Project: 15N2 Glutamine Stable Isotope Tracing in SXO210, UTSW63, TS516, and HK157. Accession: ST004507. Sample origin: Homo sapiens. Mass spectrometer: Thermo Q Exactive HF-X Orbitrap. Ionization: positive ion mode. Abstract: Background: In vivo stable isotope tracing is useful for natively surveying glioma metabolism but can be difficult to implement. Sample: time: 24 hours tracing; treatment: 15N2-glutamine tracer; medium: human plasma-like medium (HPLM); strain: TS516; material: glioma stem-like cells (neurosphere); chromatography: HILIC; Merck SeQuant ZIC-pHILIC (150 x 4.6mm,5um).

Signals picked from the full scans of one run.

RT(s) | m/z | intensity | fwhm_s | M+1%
407 | 162.149 | 4.0e5 | 5 | -
407 | 199.038 | 3.9e5 | 16 | -
407 | 262.980 | 2.3e5 | 14 | -
407 | 184.919 | 1.7e5 | 14 | -
407 | 153.063 | 1.7e5 | 24 | -
407 | 200.893 | 1.4e5 | 13 | -
407 | 98.975 | 9.4e4 | 17 | -
407 | 206.077 | 8.4e4 | 16 | -
407 | 355.069 | 6.7e4 | 12 | -
407 | 112.978 | 6.2e4 | 19 | -
407 | 282.896 | 5.8e4 | 12 | -
407 | 274.909 | 5.0e4 | 14 | -
407 | 332.893 | 4.6e4 | 10 | -
407 | 314.145 | 4.5e4 | 5 | -
407 | 356.854 | 4.4e4 | 10 | -
407 | 419.313 | 3.8e4 | 12 | -
407 | 359.027 | 3.1e4 | 13 | -
408 | 222.004 | 2.0e5 | 14 | -
408 | 184.094 | 1.8e5 | 7 | -
408 | 224.844 | 1.4e5 | 9 | -
408 | 186.994 | 1.1e5 | 14 | -
408 | 234.917 | 9.4e4 | 8 | -
408 | 344.980 | 9.0e4 | 10 | -
408 | 206.027 | 7.2e4 | 13 | -
408 | 161.572 | 6.3e4 | 6 | -
408 | 348.867 | 6.1e4 | 12 | -
408 | 388.802 | 4.9e4 | 9 | -
408 | 146.165 | 4.8e4 | 16 | -
408 | 266.922 | 4.7e4 | 12 | -
408 | 224.087 | 4.3e4 | 7 | -
408 | 206.066 | 4.3e4 | 12 | -
408 | 308.849 | 3.9e4 | 9 | -
408 | 384.917 | 3.7e4 | 12 | -
408 | 88.021 | 3.6e4 | 13 | -
408 | 258.852 | 3.1e4 | 9 | -
408 | 159.076 | 3.1e4 | 14 | -
408 | 77.604 | 3.1e4 | 10 | -
408 | 324.823 | 3.1e4 | 10 | -
408 | 190.107 | 3.0e4 | 19 | -
408 | 159.112 | 2.9e4 | 17 | -
